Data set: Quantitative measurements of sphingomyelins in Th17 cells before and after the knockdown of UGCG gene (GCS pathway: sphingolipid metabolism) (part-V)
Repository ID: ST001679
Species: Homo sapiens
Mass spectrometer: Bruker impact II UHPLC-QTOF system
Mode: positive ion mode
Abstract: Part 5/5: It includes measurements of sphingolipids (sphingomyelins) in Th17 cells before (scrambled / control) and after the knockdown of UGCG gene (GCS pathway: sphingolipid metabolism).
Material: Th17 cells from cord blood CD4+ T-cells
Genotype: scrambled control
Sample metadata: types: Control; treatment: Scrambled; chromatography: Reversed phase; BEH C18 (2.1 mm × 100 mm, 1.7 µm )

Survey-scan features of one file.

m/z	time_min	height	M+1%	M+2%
522.592	0.04	1.0e4	-	-
313.318	0.04	8.2e3	-	-
550.623	0.04	8.1e3	-	-
605.418	0.04	7.3e3	-	-
447.340	0.04	6.4e3	-	-
413.262	0.04	6.1e3	-	-
226.949	0.05	1.4e6	4	1
430.910	0.05	9.6e5	7	3
444.926	0.05	8.5e5	8	3
716.874	0.05	8.2e5	13	4
362.923	0.05	7.1e5	6	2
240.964	0.05	6.9e5	5	1
702.858	0.05	6.6e5	11	4
580.900	0.05	6.6e5	10	3
566.884	0.05	6.5e5	9	4
784.861	0.05	6.5e5	13	4
648.887	0.05	6.3e5	11	4
498.897	0.05	6.0e5	8	3
512.913	0.05	5.8e5	9	3
634.871	0.05	5.5e5	11	4
852.847	0.05	5.5e5	15	5
376.939	0.05	5.2e5	7	2
770.845	0.05	4.8e5	12	4
730.889	0.05	4.4e5	13	4
838.832	0.05	3.7e5	14	5
798.876	0.05	3.5e5	15	4
662.902	0.05	3.3e5	12	4
866.862	0.05	3.3e5	16	5
594.915	0.05	3.3e5	11	3
920.833	0.05	3.0e5	15	5
526.928	0.05	2.9e5	10	3
906.818	0.05	1.8e5	15	5
988.818	0.05	1.8e5	16	4
750.868	0.05	1.8e5	12	-
934.849	0.05	1.8e5	16	4
818.855	0.05	1.7e5	14	-
744.905	0.05	1.6e5	13	5
743.860	0.05	1.5e5	-	-
777.854	0.05	1.5e5	13	-
811.847	0.05	1.4e5	-	-
825.862	0.05	1.4e5	14	-
709.866	0.05	1.4e5	13	-
791.869	0.05	1.4e5	14	-
757.876	0.05	1.4e5	12	-
886.841	0.05	1.4e5	15	-
845.840	0.05	1.3e5	15	-
859.855	0.05	1.3e5	15	-
812.892	0.05	1.3e5	16	5
723.882	0.05	1.2e5	12	-
880.878	0.05	1.2e5	17	5
682.881	0.05	1.2e5	11	-
893.849	0.05	1.2e5	-	-
1002.834	0.05	1.1e5	19	5
675.873	0.05	1.1e5	-	-
294.936	0.05	1.1e5	4	-
879.833	0.05	1.0e5	-	-
1056.803	0.05	1.0e5	17	-
689.888	0.05	9.6e4	11	-
927.842	0.05	9.4e4	17	-
974.803	0.05	9.3e4	18	6
954.827	0.05	8.9e4	18	-
961.834	0.05	8.6e4	-	-
913.826	0.05	8.5e4	16	-
832.870	0.05	8.4e4	15	-
764.883	0.05	8.2e4	13	-
736.852	0.05	7.4e4	12	-
308.951	0.05	7.4e4	6	-
900.856	0.05	7.3e4	-	-
1070.818	0.05	6.8e4	20	-
995.827	0.05	6.8e4	-	-
947.819	0.05	6.7e4	-	-
804.839	0.05	6.6e4	-	-
948.863	0.05	6.0e4	18	-
1029.819	0.05	5.9e4	-	-
1022.812	0.05	5.9e4	-	-
641.879	0.05	5.7e4	11	-
696.896	0.05	5.7e4	11	-
668.865	0.05	5.4e4	11	-
968.842	0.05	5.3e4	20	33
981.812	0.05	5.3e4	-	-
785.363	0.05	5.3e4	-	-
655.895	0.05	4.9e4	13	-
819.356	0.05	4.9e4	-	-
1124.790	0.05	4.9e4	20	-
751.369	0.05	4.9e4	-	-
1042.788	0.05	4.8e4	-	-
1063.811	0.05	4.8e4	-	-
853.350	0.05	4.7e4	168	-
872.826	0.05	4.7e4	-	-
805.885	0.05	4.5e4	16	-
1015.804	0.05	4.4e4	-	-
839.877	0.05	4.4e4	16	-
744.362	0.05	4.3e4	-	-
717.376	0.05	4.3e4	9	-
873.871	0.05	4.2e4	18	-
778.355	0.05	4.2e4	48	-
826.364	0.05	4.2e4	-	-
1036.827	0.05	4.2e4	-	-
860.357	0.05	4.2e4	-	-
887.343	0.05	4.1e4	-	-
792.371	0.05	4.1e4	49	-
1016.848	0.05	3.9e4	20	-
812.348	0.05	3.9e4	-	-
758.377	0.05	3.9e4	-	-
907.863	0.05	3.9e4	17	-
921.335	0.05	3.6e4	127	-
1097.803	0.05	3.6e4	-	-
1138.805	0.05	3.6e4	-	-
1090.796	0.05	3.6e4	-	-
846.342	0.05	3.5e4	53	-
1049.797	0.05	3.5e4	-	-
710.368	0.05	3.5e4	52	-
894.350	0.05	3.5e4	-	-
941.857	0.05	3.3e4	-	-
880.335	0.05	3.2e4	-	-
894.893	0.05	3.2e4	20	-
955.328	0.05	3.2e4	-	-
724.384	0.05	3.2e4	47	-
928.343	0.05	3.2e4	-	-
683.383	0.05	3.1e4	45	-
940.812	0.05	3.0e4	-	-
962.336	0.05	2.9e4	-	-
867.365	0.05	2.8e4	-	-
1009.842	0.05	2.7e4	-	-
799.379	0.05	2.7e4	-	-
1043.832	0.05	2.7e4	-	-
833.372	0.05	2.7e4	-	-
914.328	0.05	2.6e4	-	-
989.321	0.05	2.6e4	111	-
676.375	0.05	2.6e4	-	-
765.385	0.05	2.5e4	-	-
996.329	0.05	2.5e4	-	-
1104.811	0.05	2.4e4	-	-
690.390	0.05	2.4e4	42	-
901.358	0.05	2.4e4	-	-
1110.772	0.05	2.3e4	-	-
1131.798	0.05	2.3e4	-	-
1084.832	0.05	2.2e4	19	-
614.893	0.05	2.2e4	-	-
1192.776	0.05	2.2e4	-	-
1023.313	0.05	2.2e4	-	-
731.391	0.05	2.1e4	-	-
948.321	0.05	2.1e4	-	-
1030.321	0.05	2.1e4	-	-
935.351	0.05	2.1e4	140	-
969.344	0.05	2.0e4	-	-
737.354	0.05	1.9e4	46	-
1111.816	0.05	1.9e4	-	-
1077.826	0.05	1.9e4	-	-
1008.797	0.05	1.9e4	-	-
771.347	0.05	1.8e4	-	-
914.872	0.05	1.8e4	-	-
1003.336	0.05	1.8e4	119	-
621.901	0.05	1.7e4	-	-
839.334	0.05	1.6e4	-	-
805.341	0.05	1.6e4	-	-
962.878	0.05	1.5e4	-	-
703.360	0.05	1.5e4	-	-
1037.329	0.05	1.5e4	-	-
649.389	0.05	1.5e4	-	-
607.886	0.05	1.5e4	-	-
1206.791	0.05	1.5e4	-	-
301.138	0.05	1.5e4	-	-
840.380	0.05	1.5e4	-	-
697.398	0.05	1.5e4	45	-
873.328	0.05	1.4e4	-	-
952.840	0.05	1.4e4	-	-
874.373	0.05	1.4e4	54	-
806.386	0.05	1.4e4	53	-
982.857	0.05	1.4e4	-	-
902.844	0.05	1.4e4	-	-
908.366	0.05	1.4e4	-	-
1071.321	0.05	1.3e4	102	-
975.502	0.05	1.3e4	253	-
772.393	0.05	1.3e4	-	-
942.358	0.05	1.2e4	-	-
930.179	0.05	1.2e4	-	-
669.367	0.05	1.2e4	47	-
271.185	0.05	1.2e4	-	-
642.381	0.05	1.2e4	51	-
656.397	0.05	1.2e4	53	-
1152.819	0.05	1.2e4	-	-
907.320	0.05	1.2e4	-	-
976.351	0.05	1.1e4	-	-
1076.781	0.05	1.1e4	-	-
329.227	0.05	1.1e4	-	-
1050.841	0.05	1.1e4	-	-
907.516	0.05	1.1e4	-	-
1010.343	0.05	1.1e4	-	-
1030.861	0.05	9.8e3	-	-
957.512	0.05	9.8e3	-	-
884.853	0.05	9.4e3	-	-
473.341	0.05	9.2e3	-	-
941.313	0.05	9.1e3	-	-
1178.760	0.05	9.0e3	-	-
1044.336	0.05	9.0e3	-	-
561.392	0.05	8.7e3	-	-
980.174	0.05	8.5e3	-	-
517.367	0.05	8.1e3	-	-
663.405	0.05	7.7e3	-	-
975.307	0.05	7.5e3	-	-
600.878	0.05	6.5e3	-	-
949.366	0.05	6.3e3	174	-
915.374	0.05	6.3e3	-	-
635.374	0.05	6.1e3	-	-
458.941	0.06	3.9e5	9	3
676.918	0.06	1.2e5	14	5
771.891	0.06	4.0e4	15	-
737.898	0.06	3.5e4	15	-
826.907	0.06	3.1e4	18	-
846.886	0.06	2.1e4	-	-
778.899	0.06	1.8e4	-	-
628.909	0.06	1.1e4	-	-
738.400	0.06	1.0e4	51	-
887.886	0.06	8.1e3	-	-
704.406	0.06	7.6e3	45	-
881.381	0.06	7.2e3	-	-
955.872	0.06	6.7e3	-	-
847.387	0.06	6.7e3	-	-
813.394	0.06	6.1e3	-	-
390.954	0.07	2.0e5	8	2
472.957	0.07	1.4e5	10	3
608.931	0.07	1.2e5	13	4
540.944	0.07	1.1e5	11	3
758.920	0.07	4.1e4	17	-
690.933	0.07	3.4e4	14	-
622.946	0.07	3.3e4	13	-
703.904	0.07	2.8e4	12	-
322.967	0.07	2.6e4	-	-
669.911	0.07	1.7e4	-	-
710.912	0.07	1.2e4	-	-
772.936	0.07	1.0e4	-	-
704.949	0.07	8.1e3	-	-
840.922	0.07	8.1e3	-	-
908.908	0.07	7.3e3	-	-
819.899	0.07	7.3e3	-	-
635.916	0.07	6.8e3	-	-
751.913	0.07	6.0e3	-	-
254.980	0.08	1.8e5	6	-
404.970	0.08	6.1e4	9	-
486.972	0.08	3.4e4	12	-
554.959	0.08	3.0e4	-	-
268.995	0.08	2.4e4	-	-
418.985	0.08	1.3e4	-	-
336.983	0.08	7.1e3	-	-
636.962	0.08	6.9e3	-	-
245.126	0.66	9.7e3	-	-
239.103	0.67	1.4e4	11	8
569.429	0.69	6.0e3	33	14
286.209	0.69	1.5e4	16	-
275.193	0.69	7.6e3	-	-
225.100	0.70	9.2e3	18	-
243.110	0.70	7.2e3	17	-
276.193	0.85	7.6e3	24	-
332.159	0.85	7.0e3	26	8
284.896	0.90	6.7e3	5	-
423.022	2.15	3.3e4	23	55
433.354	2.26	3.2e4	26	43
248.141	2.26	7.4e3	14	55
313.318	2.29	1.2e4	-	-
304.297	2.50	2.6e4	25	3
310.232	2.51	2.4e4	20	-
326.206	2.51	2.3e4	19	-
597.477	2.52	7.1e3	39	-
313.318	2.52	6.6e3	29	-
288.250	2.53	2.9e4	18	3
543.337	2.59	6.1e3	66	-
521.324	2.60	5.9e3	63	-
256.297	2.64	7.8e4	19	2
334.029	2.66	8.2e3	21	48
301.138	2.68	2.5e4	20	4
279.156	2.69	2.0e4	21	-
317.112	2.69	1.9e4	18	9
382.104	2.70	1.8e4	22	48
371.237	2.70	1.1e4	22	-
387.211	2.70	8.6e3	24	13
242.282	2.71	1.7e4	20	-
288.251	2.71	1.4e4	17	4
310.232	2.72	1.2e4	21	-
326.206	2.72	1.2e4	21	11
532.381	2.73	6.1e3	31	7
256.297	2.78	3.1e4	18	2
854.578	2.86	7.0e3	47	19
810.552	2.88	1.1e4	48	15
766.527	2.89	1.5e4	54	12
332.328	2.90	1.1e5	25	3
722.501	2.90	2.0e4	43	12
678.475	2.92	2.3e4	38	10
634.449	2.94	2.2e4	38	10
590.422	2.95	2.0e4	37	9
287.219	2.96	9.1e3	20	-
546.397	2.97	1.8e4	31	7
504.320	2.98	8.4e4	32	6
487.294	2.98	2.0e4	36	8
563.205	2.98	1.5e4	39	21
590.242	2.98	1.2e4	36	57
693.190	2.98	5.9e3	40	101
502.371	2.99	1.3e4	32	6
458.344	3.01	7.3e3	27	-
326.375	3.02	2.5e5	25	3
284.328	3.05	9.9e3	19	-
311.291	3.06	6.8e3	24	-
386.210	3.07	7.0e3	-	-
371.360	3.08	1.6e4	26	4
569.496	3.08	1.6e4	37	7
688.516	3.08	7.5e3	45	11
357.345	3.09	8.5e3	25	-
644.490	3.10	1.1e4	35	11
600.464	3.11	1.5e4	34	-
368.217	3.12	1.0e4	27	11
556.438	3.13	2.1e4	29	7
382.235	3.14	5.9e3	28	-
512.412	3.15	2.5e4	29	6
402.355	3.17	1.3e4	28	5
321.203	3.17	6.1e3	23	-
359.159	3.17	5.9e3	25	10
468.386	3.18	2.6e4	32	6
702.532	3.18	6.8e3	49	14
496.336	3.19	4.8e4	28	6
424.360	3.19	2.4e4	24	5
658.506	3.20	1.1e4	40	10
614.480	3.22	1.7e4	39	8
380.334	3.22	1.4e4	24	8
363.307	3.22	1.4e4	23	6
360.360	3.23	4.7e4	32	5
570.454	3.24	2.4e4	35	8
522.352	3.24	9.8e3	30	9
454.290	3.24	7.3e3	29	-
319.282	3.25	1.5e4	23	5
526.428	3.27	2.8e4	32	6
275.255	3.27	1.4e4	19	-
695.388	3.28	1.0e4	49	16
482.402	3.29	2.9e4	29	6
666.430	3.30	1.1e4	34	9
438.376	3.32	2.5e4	28	5
394.350	3.34	1.1e4	24	6
377.323	3.34	8.0e3	35	8
482.357	3.38	1.5e4	28	5
438.295	3.39	1.2e4	24	-
328.264	3.43	1.1e6	23	5
346.274	3.43	1.1e6	24	5
368.256	3.43	6.8e5	24	5
384.230	3.43	2.6e5	24	12
286.217	3.43	2.3e5	22	4
304.228	3.43	1.8e5	21	4
713.525	3.43	1.3e5	49	17
408.196	3.43	6.5e4	27	48
230.209	3.43	1.7e4	15	-
739.522	3.43	1.5e4	50	35
412.263	3.43	1.1e4	31	11
755.496	3.43	8.8e3	58	32
650.435	3.44	2.4e4	40	10
353.339	3.47	6.1e3	27	-
371.098	3.48	1.1e4	33	23
672.522	3.49	8.3e3	39	12
628.495	3.51	1.1e4	36	7
584.469	3.54	1.4e4	34	9
430.386	3.54	1.2e4	27	6
540.443	3.57	1.6e4	35	7
524.368	3.59	2.5e4	33	6
496.417	3.60	1.7e4	32	7
371.098	3.62	8.2e3	33	23
256.261	3.62	2.2e4	19	-
272.256	3.62	7.5e3	21	-
452.391	3.63	1.5e4	31	5
678.467	3.66	8.4e3	42	-
325.318	3.66	6.9e3	21	-
482.321	3.67	1.8e4	25	6
408.365	3.67	8.2e3	31	-
391.339	3.67	7.1e3	26	-
694.461	3.68	1.0e4	45	14
369.238	3.69	1.1e4	25	18
353.263	3.69	7.7e3	19	-
347.313	3.71	9.4e3	24	-
303.287	3.75	9.5e3	22	-
340.391	3.84	7.2e3	27	-
458.249	3.85	6.5e3	30	18
678.467	3.86	1.8e4	41	10
628.191	3.86	1.2e4	60	41
317.302	3.95	1.0e4	31	-
284.292	3.99	8.5e3	21	-
408.196	4.02	7.7e3	-	-
703.505	4.03	6.8e3	80	-
355.258	4.04	1.0e4	23	9
339.284	4.05	2.1e4	20	-
681.492	4.05	8.1e3	75	-
659.478	4.07	1.0e4	68	-
445.117	4.08	1.4e4	43	26
637.465	4.10	9.8e3	68	-
494.229	4.12	1.0e5	27	46
375.344	4.12	1.4e4	26	-
758.531	4.12	1.3e4	54	19
615.452	4.12	1.2e4	59	-
470.229	4.12	8.2e3	26	49
450.354	4.12	6.5e3	33	10
453.203	4.12	6.2e3	28	51
429.237	4.13	3.0e5	27	10
391.281	4.13	2.9e5	26	-
413.263	4.13	1.4e5	27	4
803.538	4.13	8.7e4	55	16
